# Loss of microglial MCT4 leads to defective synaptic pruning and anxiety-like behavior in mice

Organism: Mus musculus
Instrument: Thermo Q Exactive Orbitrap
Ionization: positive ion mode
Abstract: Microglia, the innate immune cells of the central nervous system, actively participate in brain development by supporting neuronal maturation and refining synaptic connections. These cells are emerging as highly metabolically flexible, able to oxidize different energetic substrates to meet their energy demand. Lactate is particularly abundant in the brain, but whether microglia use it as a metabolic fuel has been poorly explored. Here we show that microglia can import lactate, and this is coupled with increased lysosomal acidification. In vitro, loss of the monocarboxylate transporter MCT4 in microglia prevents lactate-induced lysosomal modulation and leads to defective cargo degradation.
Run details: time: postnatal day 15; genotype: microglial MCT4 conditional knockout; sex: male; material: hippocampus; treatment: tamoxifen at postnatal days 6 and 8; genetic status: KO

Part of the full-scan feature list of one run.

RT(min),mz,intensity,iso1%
3.79,784.577,1.4e5,-
3.80,98.961,7.1e5,-
3.80,169.006,6.5e5,-
3.80,132.032,6.4e5,-
3.80,153.998,6.1e5,-
3.80,183.982,5.4e5,-
3.80,200.013,5.3e5,-
3.80,190.957,5.3e5,-
3.80,91.028,4.4e5,-
3.80,167.982,4.4e5,-
3.80,174.002,4.0e5,-
3.80,95.973,3.9e5,-
3.80,89.002,2.6e5,-
3.80,159.969,2.5e5,-
3.80,197.001,2.4e5,-
3.80,734.569,1.5e5,-
3.80,100.011,7.0e5,-
3.80,115.964,6.5e5,-
3.80,300.920,6.2e5,-
3.80,410.762,5.9e5,46
3.80,123.545,5.9e5,-
3.80,415.261,5.9e5,50
3.80,185.007,5.7e5,-
3.80,127.967,5.6e5,-
3.80,230.889,5.2e5,-
3.80,310.162,4.8e5,-
3.80,83.517,4.6e5,-
3.80,185.024,4.5e5,-
3.80,405.824,4.4e5,-
3.80,70.013,4.0e5,-
3.80,336.910,3.7e5,-
3.80,242.022,3.5e5,-
3.80,545.700,3.5e5,-
3.80,142.984,3.2e5,-
3.80,423.769,3.2e5,-
3.80,162.472,3.1e5,-
3.80,290.610,3.1e5,-
3.80,478.329,3.1e5,-
3.80,421.264,3.0e5,-
3.80,172.976,2.9e5,-
3.80,145.981,2.9e5,-
3.80,69.495,2.8e5,-
3.80,103.034,2.7e5,-
3.80,82.019,2.6e5,-
3.80,197.013,2.6e5,-
3.80,192.976,2.5e5,-
3.80,115.979,2.3e5,-
3.80,524.371,2.1e5,-
3.80,164.991,2.1e5,-
3.80,126.005,1.8e5,-
3.80,125.045,1.8e5,-
3.80,288.160,1.8e5,-
3.80,166.487,1.7e5,-
3.80,786.601,1.7e5,-
3.81,112.518,7.0e5,-
3.81,313.929,5.6e5,-
3.81,188.979,5.1e5,-
3.81,67.996,4.6e5,-
3.81,341.924,4.6e5,-
3.81,84.960,3.6e5,-
3.81,103.532,3.4e5,-
3.81,92.504,2.6e5,-
3.81,93.504,1.8e5,-
3.81,80.050,1.7e5,-
3.81,115.016,5.7e5,-
3.81,90.005,5.7e5,-
3.81,124.956,5.1e5,-
3.81,116.015,3.8e5,-
3.81,142.987,2.7e5,-
3.81,401.727,2.5e5,-
3.81,296.648,2.4e5,-
3.81,302.176,1.7e5,-
3.81,162.984,1.6e5,-
3.82,193.504,4.2e5,-
3.82,420.763,4.1e5,-
3.82,189.490,3.7e5,-
3.82,234.460,3.6e5,-
3.82,133.993,3.3e5,-
3.82,316.891,3.3e5,-
3.82,117.028,3.3e5,-
3.82,106.029,3.2e5,-
3.82,296.971,2.8e5,-
3.82,196.994,2.6e5,-
3.82,496.339,2.5e5,-
3.82,191.015,2.4e5,-
3.82,142.959,2.4e5,-
3.82,225.454,2.0e5,-
3.82,150.988,1.6e5,-
3.82,166.004,1.6e5,-
3.82,255.944,1.4e5,-
3.82,299.633,5.9e5,-
3.82,103.037,4.3e5,-
3.82,163.491,4.0e5,-
3.82,192.022,3.4e5,-
3.82,161.495,3.2e5,-
3.82,168.999,3.0e5,-
3.82,424.777,3.0e5,-
3.82,237.020,2.4e5,-
3.83,175.492,5.9e5,-
3.83,190.979,4.9e5,-
3.83,117.960,3.0e5,-
3.83,275.938,3.0e5,-
3.83,109.027,2.7e5,-
3.83,291.647,2.6e5,-
3.83,73.532,2.5e5,-
3.83,119.014,2.4e5,-
3.83,544.340,2.3e5,-
3.83,392.258,1.6e5,-
3.83,277.860,1.6e5,-
3.83,114.961,1.4e5,-
3.83,212.986,1.2e5,-
3.83,129.954,1.0e5,-
3.83,211.988,5.1e5,-
3.83,140.951,5.0e5,-
3.83,304.911,2.3e5,-
3.83,95.060,2.2e5,-
3.83,91.009,1.7e5,-
3.83,116.107,1.2e5,-
3.84,308.858,2.1e5,-
3.85,116.524,6.5e5,-
3.85,126.990,1.6e5,-
3.85,69.493,1.1e5,-
3.85,108.523,9.8e4,-
3.85,166.991,6.9e5,-
3.85,72.937,6.4e5,-
3.85,165.983,6.2e5,-
3.85,170.961,5.4e5,-
3.85,247.943,5.4e5,-
3.85,302.914,4.9e5,-
3.85,131.930,4.6e5,-
3.85,224.988,3.3e5,-
3.85,157.994,2.3e5,-
3.85,198.011,2.3e5,-
3.85,113.960,2.3e5,-
3.85,139.012,2.1e5,-
3.85,133.927,2.0e5,-
3.85,325.921,1.8e5,-
3.85,173.957,1.8e5,-
3.85,310.855,1.7e5,-
3.85,157.029,1.5e5,-
3.85,156.984,1.3e5,-
3.85,125.038,1.1e5,-
3.86,112.520,7.1e5,-
3.86,150.996,5.6e5,-
3.86,155.000,4.8e5,-
3.86,119.523,4.7e5,-
3.86,217.979,3.9e5,-
3.86,143.061,2.5e5,-
3.86,194.975,1.9e5,-
3.86,98.515,1.7e5,-
3.86,225.987,1.5e5,-
3.86,120.025,1.5e5,-
3.86,179.991,1.2e5,-
3.86,125.964,1.1e5,-
3.86,132.056,8.7e4,-
3.86,91.505,5.9e5,-
3.86,354.932,1.7e5,-
3.86,176.953,1.2e5,-
3.87,106.046,1.4e5,-
3.87,129.979,1.3e5,-
3.88,130.492,1.6e5,-
3.88,300.278,1.5e5,-
3.88,112.520,7.1e5,-
3.88,145.035,5.6e5,-
3.88,173.030,5.0e5,-
3.88,89.003,1.3e5,-
3.88,98.016,1.1e5,-
3.88,132.004,8.1e4,-
3.89,115.964,4.0e5,-
3.89,193.989,2.1e5,-
3.89,154.142,8.5e4,-
3.89,112.022,2.9e5,-
3.90,96.961,4.0e5,-
3.90,200.033,1.9e5,-
3.90,156.508,1.6e5,-
3.90,169.009,1.5e5,-
3.90,127.045,1.4e5,-
3.90,300.529,1.2e5,-
3.90,282.131,8.3e4,-
3.90,170.981,7.9e4,-
3.90,176.499,7.7e4,-
3.90,124.041,6.7e4,-
3.90,133.033,3.6e5,-
3.90,81.045,2.5e5,-
3.90,159.987,9.9e4,-
3.90,126.990,7.9e4,-
3.91,98.515,1.1e5,-
3.91,214.004,9.0e4,-
3.92,115.964,3.7e5,-
3.92,325.921,1.2e5,-
3.92,92.522,1.1e5,-
3.93,102.040,1.5e5,-
3.93,134.045,1.1e5,-
3.94,154.985,6.4e5,-
3.94,151.006,3.4e5,-
3.94,154.999,3.1e5,-
3.94,339.904,1.1e5,-
3.94,117.066,1.0e5,-
3.94,130.050,8.1e4,-
3.94,124.059,7.8e4,-
3.94,194.118,2.0e5,-
3.94,165.994,1.3e5,-
3.94,196.994,9.0e4,-
3.95,126.006,1.1e5,-
3.95,194.975,1.0e5,-
3.95,193.007,7.6e4,-
3.96,182.962,1.8e5,-
3.96,294.000,1.5e5,-
3.96,89.011,1.5e5,-
3.96,119.037,1.4e5,-
3.96,313.946,1.0e5,-
3.96,183.982,1.0e5,-
3.97,182.977,2.0e5,-
3.97,313.929,8.0e4,-
3.97,201.991,6.6e4,-
3.97,115.964,4.5e5,-
3.97,111.537,1.6e5,-
3.97,123.551,1.4e5,-
3.97,159.006,1.4e5,-
3.97,155.004,1.4e5,-
3.97,134.081,1.4e5,-
3.97,172.038,1.3e5,-
3.97,124.041,1.1e5,-
3.97,109.026,9.9e4,-
3.97,125.038,9.5e4,-
3.97,185.989,6.8e4,-
3.98,82.022,4.0e5,-
3.98,91.505,3.2e5,-
3.98,275.960,1.7e5,-
3.99,185.008,7.1e4,-
3.99,159.989,5.7e4,-
3.99,230.962,8.1e4,-
3.99,293.000,7.2e4,-
4.00,90.507,6.9e5,-
4.00,91.025,9.0e4,-
4.00,99.514,8.4e4,-
4.00,242.022,6.6e4,-
4.00,341.923,6.4e4,-
4.00,112.520,3.6e5,-
4.00,132.035,2.9e5,-
4.00,109.988,7.7e4,-
4.00,109.925,7.5e4,-
4.00,174.957,6.0e4,-
4.00,282.910,6.0e4,-
4.00,154.974,6.0e4,-
4.00,127.972,5.6e4,-
4.01,155.005,5.0e4,-
4.01,133.033,1.1e5,-
4.01,126.990,9.1e4,-
4.01,134.045,6.7e4,-
4.01,127.045,5.8e4,-
4.02,90.507,6.7e5,-
4.02,82.022,3.9e5,-
4.02,91.505,2.5e5,-
4.02,113.518,9.5e4,-
4.02,161.050,9.0e4,-
4.02,188.458,9.0e4,-
4.02,169.009,7.3e4,-
4.03,212.012,3.3e5,-
4.03,155.001,1.3e5,-
4.03,168.010,1.1e5,-
4.03,142.027,1.1e5,-
4.03,142.984,7.2e4,-
4.03,184.486,6.8e4,-
4.03,94.065,6.6e4,-
4.03,198.011,5.4e4,-
4.03,124.041,6.3e4,-
4.04,94.546,1.7e5,-
4.04,124.041,9.7e4,-
4.04,103.534,4.4e4,-
4.04,221.994,7.4e4,-
4.04,84.066,6.5e4,-
4.05,330.916,5.0e4,-
4.05,128.071,4.8e4,-
4.05,176.499,4.4e4,-
4.05,175.501,7.1e4,-
4.06,154.984,5.7e5,-
4.06,348.071,1.4e5,-
4.06,200.985,9.2e4,-
4.06,247.965,8.4e4,-
4.06,126.537,7.6e4,-
4.06,132.004,7.7e4,-
4.06,130.050,6.6e4,-
4.07,122.552,9.5e4,-
4.07,325.920,6.6e4,-
4.07,110.526,6.2e4,-
4.07,316.914,6.1e4,-
4.07,154.985,5.7e5,-
4.07,182.978,1.4e5,-
4.07,228.986,7.6e4,-
4.07,243.017,7.1e4,-
4.07,116.107,6.7e4,-
4.07,236.957,6.7e4,-
4.07,292.999,4.6e4,-
4.07,113.060,4.2e4,-
4.08,90.507,6.0e5,-
4.08,97.969,4.1e5,-
4.08,96.961,3.3e5,-
4.08,119.037,1.4e5,-
4.08,225.987,9.7e4,-
4.08,221.017,8.8e4,-
4.08,156.984,6.3e4,-
4.08,84.081,5.8e4,-
4.08,80.988,5.2e4,-
4.08,172.995,5.0e4,-
4.08,83.517,1.6e5,-
4.08,147.984,6.8e4,-
4.09,82.022,3.2e5,-
4.09,172.153,6.0e4,-
4.10,126.006,7.0e4,-
4.10,230.962,5.6e4,-
4.10,150.056,4.0e4,-
4.11,110.032,8.5e4,-
4.11,235.960,6.6e4,-
4.11,73.065,4.9e4,-
4.11,142.987,4.9e4,-
4.11,88.509,6.1e5,-
4.11,115.964,3.4e5,-
4.11,109.989,1.1e5,-
4.11,103.955,1.0e5,-
4.11,242.983,7.8e4,-
4.11,122.552,6.6e4,-
4.11,156.976,5.4e4,-
4.12,102.030,3.0e5,-
4.12,162.998,2.6e5,-
4.12,190.993,2.4e5,-
4.12,147.971,1.8e5,-
4.12,168.484,1.7e5,-
4.12,186.118,8.9e4,-
4.12,191.978,7.6e4,-
4.12,155.003,5.9e4,-
4.12,105.954,5.5e4,-
4.12,99.055,5.1e4,-
4.12,154.974,4.5e4,-
4.12,158.992,3.9e4,-
4.12,83.057,2.2e5,-
4.12,94.546,1.9e5,-
4.12,84.067,7.6e4,-
4.12,202.016,5.3e4,-
4.12,159.990,5.0e4,-
4.12,80.988,4.9e4,-
4.12,258.983,4.8e4,-
4.12,211.004,4.5e4,-
4.13,130.509,2.2e5,-
4.13,167.982,1.6e5,-
4.13,288.919,1.5e5,-
4.13,173.957,7.3e4,-
4.13,279.954,7.3e4,-
4.13,303.884,7.0e4,-
4.13,116.976,6.0e4,-
4.13,325.921,5.0e4,-
4.13,185.989,4.9e4,-
4.13,140.011,4.2e5,-
4.13,70.013,3.7e5,-
4.13,115.964,3.7e5,-
4.13,127.967,2.5e5,-
4.13,126.956,1.9e5,-
4.13,112.520,1.9e5,-
4.13,249.970,1.6e5,-
4.13,170.981,9.6e4,-
4.13,167.006,7.0e4,-
4.13,241.999,5.2e4,-
4.13,130.050,5.1e4,-
4.13,231.971,4.9e4,-
4.13,112.986,3.7e4,-
4.14,88.509,5.8e5,-
4.14,236.939,4.5e5,-
4.14,277.965,3.3e5,-
4.14,197.993,3.2e5,-
4.14,214.004,2.9e5,-
4.14,72.937,2.4e5,-
4.14,299.913,2.1e5,-
4.14,189.980,1.2e5,-
4.14,260.011,1.2e5,-
4.14,182.977,1.1e5,-
4.14,112.956,8.3e4,-
4.14,97.076,6.2e4,-
4.14,211.968,5.7e4,-
4.14,294.863,5.6e4,-
4.14,133.974,3.9e4,-
4.14,169.998,1.7e5,-
4.14,204.967,1.4e5,-
4.14,159.965,1.4e5,-
4.14,184.961,1.0e5,-
4.14,208.944,7.2e4,-
4.14,166.065,4.2e4,-
4.15,238.928,1.5e5,-
4.15,291.998,3.9e4,-
4.16,115.964,3.4e5,-
4.16,118.065,5.3e4,-
4.16,230.962,4.4e4,-
4.17,187.960,7.9e4,-
4.17,124.040,5.6e4,-
4.17,208.971,5.4e4,-
4.17,142.984,3.8e4,-
4.17,122.964,5.6e4,-
4.17,175.501,5.0e4,-
4.17,102.043,3.7e4,-
4.18,90.507,3.4e5,-
4.18,102.031,2.2e5,-
